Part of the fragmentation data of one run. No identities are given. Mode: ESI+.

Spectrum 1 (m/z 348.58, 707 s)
317.51/49 | 307.49/34 | 299.48/47 | 225.37/33 | 207.34/64 | 193.31/28 | 173.55/34 | 171.31/42 | 161.24/46 | 143.21/67 | 139.25/46 | 129.22/94 | 129.18/50 | 115.19/100 | 111.15/83 | 69.14/48

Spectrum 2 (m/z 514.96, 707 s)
514.99/2 | 514.96/100 | 514.83/5 | 514.76/3 | 497.86/2 | 497.78/5 | 480.78/2 | 479.81/2 | 479.72/2 | 473.72/2 | 372.17/2 | 288.58/3 | 279.99/2 | 272.46/6 | 271.55/12 | 271.46/41 | 270.55/56 | 254.39/3 | 173.55/8 | 173.54/6 | 149.28/4 | 149.24/3 | 147.26/3 | 121.22/3 | 109.21/4 | 107.19/3 | 99.14/3 | 88.16/4

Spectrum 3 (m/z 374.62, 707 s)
344.56/15 | 343.55/60 | 343.53/22 | 325.52/26 | 308.50/21 | 307.49/100 | 293.47/19 | 279.47/23 | 275.44/57 | 257.41/16 | 247.41/30 | 173.54/52 | 121.22/16 | 109.21/15 | 95.18/26 | 81.15/18

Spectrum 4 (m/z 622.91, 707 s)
623.24/5 | 623.04/7 | 622.95/7 | 622.91/100 | 604.88/11 | 559.48/5 | 525.84/15 | 524.83/56 | 506.80/10 | 495.73/6 | 491.30/5 | 397.43/5 | 324.77/6 | 317.71/6 | 243.38/6 | 242.60/5 | 203.31/6 | 173.54/50 | 167.27/6 | 161.52/6 | 137.23/5 | 135.21/5 | 129.60/5 | 123.20/5 | 109.17/6 | 97.16/11 | 95.18/7 | 83.03/5

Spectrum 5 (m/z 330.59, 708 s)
313.49/9 | 299.46/10 | 282.49/12 | 281.49/100 | 276.74/4 | 263.46/9 | 253.47/10 | 217.41/19 | 173.54/18 | 147.26/9 | 135.25/11 | 121.22/10 | 109.21/9 | 107.19/10 | 95.18/18 | 81.15/17 | 69.14/10 | 69.10/4

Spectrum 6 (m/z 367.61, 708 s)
367.55/12 | 331.59/8 | 327.40/100 | 317.53/8 | 304.22/4 | 301.55/9 | 233.27/7 | 199.21/8 | 173.55/8 | 173.54/12 | 133.23/10 | 121.22/8 | 119.20/7 | 109.21/12 | 107.19/9 | 101.16/8 | 95.18/9 | 85.19/21 | 83.17/7 | 81.15/10

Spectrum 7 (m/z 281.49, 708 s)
281.49/48 | 281.38/16 | 267.42/36 | 249.43/45 | 249.40/39 | 221.41/16 | 188.10/6 | 173.55/23 | 147.26/19 | 139.85/8 | 137.23/20 | 137.20/100 | 133.23/20 | 111.15/16 | 109.21/29 | 107.19/22 | 95.18/23 | 81.15/22

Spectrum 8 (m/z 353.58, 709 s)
337.53/34 | 336.53/100 | 332.24/15 | 321.81/11 | 309.21/34 | 308.51/25 | 305.51/25 | 265.95/11 | 173.55/21 | 173.54/47 | 147.26/20 | 123.24/23 | 121.22/23 | 109.21/21 | 103.18/25 | 95.18/29 | 95.14/19 | 87.13/20 | 81.15/20 | 69.14/19

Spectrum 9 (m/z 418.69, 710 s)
418.68/12 | 401.62/62 | 369.59/49 | 337.54/77 | 329.49/20 | 241.38/27 | 227.35/30 | 213.32/47 | 201.31/100 | 183.28/29 | 173.54/27 | 167.27/34 | 153.24/42 | 149.17/11 | 147.21/25 | 129.22/23 | 129.18/43 | 111.15/44

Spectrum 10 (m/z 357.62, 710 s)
357.62/26 | 357.56/25 | 339.59/28 | 307.53/100 | 293.54/34 | 291.48/20 | 289.50/69 | 279.51/38 | 261.48/30 | 173.54/31 | 135.25/23 | 121.22/35 | 109.21/41 | 95.18/47 | 81.15/43 | 67.12/27

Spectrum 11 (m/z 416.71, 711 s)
416.66/14 | 399.67/10 | 367.61/100 | 363.61/19 | 349.58/19 | 335.55/89 | 317.53/23 | 303.53/23 | 289.50/97 | 173.54/25 | 135.25/22 | 133.23/19 | 121.22/30 | 109.21/19 | 107.19/19 | 95.18/25 | 93.16/18 | 81.15/18

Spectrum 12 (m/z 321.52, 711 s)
321.56/20 | 321.52/75 | 303.53/52 | 289.47/100 | 280.37/25 | 261.44/19 | 247.41/48 | 219.35/15 | 173.55/17 | 149.28/39 | 135.18/6 | 123.24/16 | 121.22/15 | 109.21/24 | 107.19/21 | 95.18/17 | 81.15/17

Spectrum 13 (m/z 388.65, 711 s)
388.75/5 | 357.58/6 | 353.58/9 | 339.55/11 | 322.53/12 | 321.52/57 | 307.49/16 | 290.47/17 | 289.47/100 | 280.48/6 | 279.47/32 | 265.44/6 | 261.44/9 | 247.41/19 | 123.20/6 | 115.15/1 | 95.18/4 | 95.14/5

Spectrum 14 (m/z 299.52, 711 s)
285.49/27 | 267.46/24 | 249.43/72 | 239.44/19 | 221.41/100 | 203.38/52 | 155.26/25 | 151.26/17 | 147.26/14 | 137.23/27 | 111.23/30 | 109.21/25 | 97.20/25 | 95.18/18 | 83.17/14 | 69.14/52

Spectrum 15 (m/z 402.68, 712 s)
402.66/2 | 367.61/10 | 353.58/14 | 336.56/6 | 335.55/28 | 322.53/18 | 321.52/100 | 317.53/7 | 307.53/11 | 304.50/8 | 303.50/53 | 293.50/21 | 285.47/4 | 275.47/20 | 135.25/5 | 121.22/5 | 95.18/5

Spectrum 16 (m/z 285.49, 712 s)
271.46/100 | 249.43/25 | 235.40/63 | 221.41/28 | 207.38/31 | 189.35/45 | 147.26/23 | 137.23/27 | 133.23/32 | 121.22/24 | 119.20/23 | 109.21/25 | 97.20/22 | 95.18/30 | 93.16/28 | 69.14/48

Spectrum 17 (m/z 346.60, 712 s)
297.50/21 | 265.44/17 | 253.47/14 | 252.45/15 | 251.45/100 | 247.41/15 | 221.41/15 | 219.39/83 | 203.38/13 | 201.36/76 | 135.25/24 | 123.24/12 | 121.22/22 | 109.21/24 | 95.18/29 | 81.15/31

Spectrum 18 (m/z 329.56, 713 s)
281.49/19 | 265.44/18 | 251.45/57 | 247.41/16 | 219.39/82 | 203.38/16 | 201.36/100 | 137.23/22 | 135.25/37 | 123.24/18 | 121.22/39 | 119.20/18 | 109.21/41 | 95.18/56 | 81.15/60 | 67.12/27

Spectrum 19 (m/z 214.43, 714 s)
214.47/23 | 214.43/100 | 173.55/17 | 173.54/16 | 173.13/11 | 158.31/12 | 150.09/8 | 138.68/3 | 130.29/21 | 128.20/3 | 119.20/5 | 118.42/3 | 102.24/3 | 102.19/8 | 97.80/3 | 96.87/3 | 95.18/5 | 74.17/3 | 57.13/13

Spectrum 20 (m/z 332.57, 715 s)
284.48/3 | 283.47/21 | 270.45/13 | 269.44/100 | 251.41/19 | 233.38/3 | 223.39/11 | 205.36/4 | 195.37/24 | 187.33/4 | 177.34/5 | 121.22/4 | 111.15/13 | 109.21/2 | 95.18/5 | 85.11/2 | 81.15/3

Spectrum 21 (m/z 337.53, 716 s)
337.61/3 | 337.57/8 | 337.53/100 | 337.51/4 | 319.54/7 | 318.39/2 | 305.51/5 | 287.49/3 | 259.46/3 | 186.81/2 | 173.54/10 | 135.25/4 | 123.24/3 | 121.22/3 | 114.09/2 | 111.96/1 | 109.21/4 | 107.19/3 | 95.18/5 | 81.15/3 | 80.02/2

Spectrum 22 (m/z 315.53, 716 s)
315.51/10 | 270.45/10 | 269.44/100 | 251.41/74 | 249.43/12 | 223.39/25 | 195.37/45 | 187.33/12 | 135.25/12 | 121.22/13 | 115.15/3 | 111.15/34 | 109.21/10 | 107.19/10 | 95.18/24 | 85.11/3 | 81.15/18 | 67.12/9

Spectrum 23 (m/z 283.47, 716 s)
283.47/38 | 283.45/23 | 269.44/100 | 251.41/92 | 223.39/36 | 195.37/81 | 195.29/57 | 177.34/21 | 121.22/34 | 111.15/68 | 109.21/26 | 107.19/23 | 95.18/54 | 85.11/12 | 83.13/27 | 81.15/26 | 57.13/27

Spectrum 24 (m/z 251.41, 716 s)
251.45/20 | 251.41/21 | 219.39/17 | 201.36/21 | 173.55/20 | 137.23/18 | 135.25/24 | 121.22/28 | 115.12/5 | 111.15/21 | 109.21/43 | 107.19/21 | 95.18/98 | 93.16/23 | 84.99/4 | 81.15/68 | 67.12/100 | 59.11/36 | 55.07/6

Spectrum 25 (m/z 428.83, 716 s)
413.68/4 | 413.64/8 | 399.61/6 | 399.58/5 | 395.67/4 | 363.61/5 | 345.58/9 | 317.56/7 | 312.61/18 | 311.60/100 | 271.55/7 | 186.34/7 | 185.34/5 | 173.54/5 | 109.21/7 | 107.19/6 | 95.18/7 | 69.14/6

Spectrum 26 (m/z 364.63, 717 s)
340.74/2 | 333.54/4 | 315.51/4 | 259.41/9 | 230.37/13 | 229.37/100 | 203.33/5 | 173.55/10 | 173.54/6 | 125.22/9 | 121.22/4 | 109.21/5 | 97.20/6 | 95.18/4 | 89.15/5 | 83.17/4 | 81.15/4

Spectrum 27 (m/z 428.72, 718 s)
428.83/100 | 428.81/3 | 428.71/2 | 428.67/2 | 411.66/1 | 393.65/2 | 361.60/2 | 288.58/3 | 271.55/4 | 270.55/55 | 186.34/2 | 185.34/51 | 173.54/4 | 121.22/2 | 119.20/2 | 109.21/3 | 107.19/2 | 102.19/2 | 100.21/2 | 95.18/3 | 88.16/6 | 81.15/3

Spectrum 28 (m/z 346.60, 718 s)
297.50/29 | 283.47/16 | 265.44/21 | 252.45/13 | 251.45/100 | 247.41/15 | 221.41/17 | 219.39/43 | 203.38/16 | 201.36/50 | 135.25/20 | 121.22/21 | 109.21/17 | 95.18/28 | 81.15/20 | 67.12/15

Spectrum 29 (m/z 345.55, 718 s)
297.50/39 | 297.44/18 | 283.47/16 | 265.44/21 | 265.38/22 | 253.47/15 | 251.45/100 | 221.41/16 | 219.39/42 | 203.38/18 | 201.36/49 | 135.25/21 | 121.22/22 | 109.21/17 | 95.18/26 | 81.15/24

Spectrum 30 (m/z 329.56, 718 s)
329.54/21 | 281.49/100 | 265.44/19 | 253.47/37 | 251.45/64 | 247.41/22 | 219.39/42 | 201.36/47 | 135.25/33 | 123.24/21 | 121.22/31 | 119.20/19 | 109.21/28 | 95.18/50 | 81.15/42 | 67.12/23

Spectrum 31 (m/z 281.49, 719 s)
281.49/70 | 281.43/13 | 253.47/28 | 249.43/100 | 231.40/13 | 221.41/19 | 203.38/15 | 147.26/14 | 133.23/14 | 121.22/11 | 109.21/23 | 95.18/30 | 93.16/11 | 81.15/23 | 67.12/13 | 57.09/12

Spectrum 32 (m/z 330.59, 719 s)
299.46/11 | 282.49/9 | 281.49/100 | 271.44/7 | 263.46/13 | 257.41/7 | 253.47/33 | 189.30/10 | 173.54/13 | 135.25/9 | 121.22/8 | 119.20/7 | 115.15/6 | 109.21/11 | 95.18/13 | 83.17/9 | 81.15/12

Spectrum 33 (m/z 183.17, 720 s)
183.37/12 | 183.30/9 | 173.54/12 | 172.57/4 | 172.30/4 | 170.27/4 | 160.13/6 | 157.07/4 | 155.14/13 | 146.23/4 | 143.87/4 | 142.12/82 | 142.10/13 | 141.13/4 | 132.10/13 | 123.20/6 | 119.09/100 | 114.08/88 | 104.13/4 | 101.06/30 | 97.16/4 | 95.18/5 | 91.04/4 | 73.01/11 | 59.99/35 | 57.00/15 | 54.22/4 | 53.85/4

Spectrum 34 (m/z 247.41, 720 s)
247.49/10 | 247.41/100 | 219.39/14 | 205.33/10 | 201.36/41 | 195.09/3 | 191.30/25 | 173.55/13 | 173.30/9 | 163.27/7 | 159.27/45 | 145.24/57 | 133.23/7 | 131.22/14 | 119.20/13 | 107.85/3 | 105.17/8 | 93.16/8 | 73.07/3 | 68.90/3

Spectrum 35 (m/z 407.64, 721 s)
407.68/17 | 407.65/100 | 407.62/5 | 407.60/5 | 380.78/2 | 375.59/4 | 367.55/4 | 359.54/6 | 295.46/4 | 271.44/5 | 251.30/4 | 195.32/5 | 173.54/15 | 171.21/3 | 133.23/4 | 123.20/7 | 119.20/5 | 109.21/8 | 95.18/7 | 69.14/4 | 69.10/2

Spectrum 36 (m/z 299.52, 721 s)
285.49/8 | 281.49/6 | 267.46/30 | 250.44/6 | 249.43/100 | 231.40/12 | 221.41/16 | 213.38/6 | 203.38/17 | 165.29/5 | 151.26/5 | 147.26/8 | 133.23/7 | 95.18/6 | 81.15/5 | 69.14/6

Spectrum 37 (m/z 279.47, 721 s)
279.51/3 | 279.47/7 | 279.37/59 | 248.42/4 | 247.41/100 | 220.28/3 | 219.39/7 | 219.27/24 | 205.33/7 | 202.25/1 | 201.36/22 | 201.25/8 | 191.30/15 | 163.27/3 | 159.27/19 | 149.17/1 | 145.25/20 | 133.23/2 | 131.22/4 | 119.20/3 | 95.18/3

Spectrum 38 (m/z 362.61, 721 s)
331.54/34 | 321.52/28 | 217.36/23 | 203.33/63 | 189.30/100 | 175.27/54 | 157.24/28 | 143.25/21 | 143.21/65 | 139.25/27 | 129.22/42 | 125.22/28 | 125.18/30 | 111.19/62 | 83.17/34 | 69.14/37

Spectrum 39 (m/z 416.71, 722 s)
416.66/5 | 399.67/5 | 381.64/9 | 367.61/42 | 350.59/15 | 349.58/70 | 336.56/13 | 335.55/89 | 318.53/19 | 317.53/100 | 299.50/15 | 289.50/42 | 271.47/9 | 207.34/9 | 135.25/10 | 121.22/9 | 109.21/10 | 95.18/11

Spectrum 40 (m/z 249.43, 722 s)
249.43/100 | 249.40/14 | 231.40/26 | 221.41/22 | 203.38/40 | 187.22/6 | 151.26/14 | 147.26/26 | 146.85/6 | 146.85/8 | 137.23/14 | 133.23/41 | 132.12/5 | 121.22/15 | 119.20/21 | 109.21/18 | 97.06/5 | 95.18/25 | 93.16/23 | 85.04/7 | 81.15/30 | 80.05/4 | 79.99/5 | 79.13/17

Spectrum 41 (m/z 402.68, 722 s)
402.67/4 | 385.64/11 | 371.61/29 | 353.58/33 | 336.56/10 | 335.55/51 | 325.56/11 | 322.53/20 | 321.52/100 | 307.53/16 | 303.50/38 | 293.50/45 | 275.47/20 | 229.37/18 | 173.54/14 | 109.21/11 | 81.15/10

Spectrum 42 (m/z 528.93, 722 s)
529.02/4 | 528.99/30 | 528.94/33 | 528.79/8 | 512.90/27 | 511.89/52 | 511.77/6 | 497.75/5 | 479.74/6 | 371.60/10 | 327.53/9 | 298.61/7 | 273.51/9 | 270.55/9 | 254.39/11 | 229.44/12 | 177.29/25 | 173.55/8 | 173.54/18 | 133.22/68 | 117.21/11 | 109.21/7 | 89.15/100 | 85.19/25 | 71.16/21

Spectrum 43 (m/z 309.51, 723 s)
309.51/6 | 278.46/9 | 277.45/100 | 250.44/5 | 249.43/43 | 221.37/24 | 203.38/10 | 193.31/6 | 173.55/7 | 173.54/10 | 151.25/8 | 123.17/2 | 109.21/6 | 95.18/5 | 89.11/1 | 81.15/6 | 69.14/6 | 59.11/16

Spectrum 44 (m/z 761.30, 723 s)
761.30/16 | 681.49/6 | 523.77/5 | 445.14/5 | 427.75/5 | 365.45/5 | 316.55/5 | 259.22/5 | 242.63/5 | 235.18/5 | 211.62/5 | 203.33/7 | 201.71/4 | 193.51/4 | 191.26/4 | 173.55/46 | 173.53/10 | 170.84/5 | 166.82/4 | 161.28/5 | 145.23/100 | 143.18/4 | 132.25/4 | 127.52/4 | 120.92/4 | 117.21/4 | 108.67/4 | 87.13/10

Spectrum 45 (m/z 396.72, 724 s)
380.69/15 | 379.68/82 | 347.53/17 | 239.39/55 | 199.33/21 | 195.32/15 | 173.54/40 | 163.24/33 | 157.26/13 | 141.23/17 | 133.22/54 | 123.24/15 | 109.21/15 | 107.19/14 | 95.18/26 | 89.15/100 | 85.19/25 | 71.16/30

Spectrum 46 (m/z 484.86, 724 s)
484.86/22 | 484.75/3 | 484.72/7 | 468.83/25 | 467.82/74 | 467.74/6 | 467.71/5 | 453.67/4 | 449.77/3 | 443.68/3 | 435.67/3 | 423.75/3 | 327.53/26 | 283.45/7 | 273.51/11 | 229.44/15 | 177.29/28 | 173.55/7 | 173.54/13 | 134.22/7 | 133.22/68 | 130.22/8 | 117.21/7 | 89.15/100 | 87.13/5 | 85.19/24 | 83.17/6 | 71.16/19

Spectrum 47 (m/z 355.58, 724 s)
355.77/2 | 355.58/23 | 355.54/6 | 337.61/5 | 332.24/4 | 309.21/4 | 299.46/26 | 255.39/37 | 200.27/6 | 199.27/100 | 173.54/14 | 151.30/10 | 143.15/16 | 140.15/3 | 125.12/6 | 123.24/8 | 121.22/5 | 109.21/23 | 101.20/11 | 99.08/24 | 95.18/9 | 83.17/24 | 69.14/6

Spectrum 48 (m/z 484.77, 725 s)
484.86/17 | 484.79/5 | 484.75/5 | 484.72/5 | 468.83/9 | 467.82/75 | 467.74/4 | 449.73/7 | 443.68/4 | 435.70/5 | 435.67/9 | 423.75/5 | 327.53/18 | 310.55/12 | 283.45/6 | 273.51/9 | 229.44/14 | 177.29/26 | 173.54/22 | 149.24/7 | 133.22/69 | 121.22/7 | 109.21/7 | 109.17/6 | 89.15/100 | 85.19/21 | 81.15/6 | 71.16/24

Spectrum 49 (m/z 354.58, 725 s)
354.76/12 | 309.21/11 | 305.48/11 | 299.46/19 | 255.39/35 | 199.27/100 | 182.07/3 | 171.31/29 | 146.85/5 | 146.84/3 | 143.15/11 | 139.25/13 | 128.88/3 | 125.12/4 | 111.23/7 | 109.21/10 | 103.97/3 | 103.18/7 | 101.20/15 | 99.08/16 | 97.20/11 | 97.16/7 | 95.18/11 | 83.17/12 | 81.94/3 | 81.15/9 | 69.14/8

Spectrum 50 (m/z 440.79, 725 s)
440.79/9 | 424.76/18 | 423.75/90 | 423.70/2 | 379.68/3 | 283.46/25 | 273.51/4 | 239.39/4 | 229.44/14 | 177.29/18 | 173.54/9 | 133.22/59 | 130.22/11 | 129.22/6 | 109.21/4 | 89.15/100 | 85.19/26 | 83.17/5 | 73.14/5 | 71.16/18 | 69.14/4

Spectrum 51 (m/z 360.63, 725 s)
343.59/13 | 311.53/46 | 305.47/14 | 293.50/16 | 279.47/12 | 265.48/46 | 233.42/14 | 215.39/13 | 173.29/24 | 155.26/18 | 129.22/14 | 129.15/6 | 123.24/21 | 109.21/100 | 95.18/26 | 81.15/19 | 69.14/14

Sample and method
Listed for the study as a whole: Synechococcus, environmental samples
MS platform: Orbitrap ID-X
Sample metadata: extract: PPL solid-phase extraction; method: Orbitrap ID-X, positive mode, MS2; material: marine dissolved organic matter
Title: DOM Interlab-LCMS 2021 - lab13
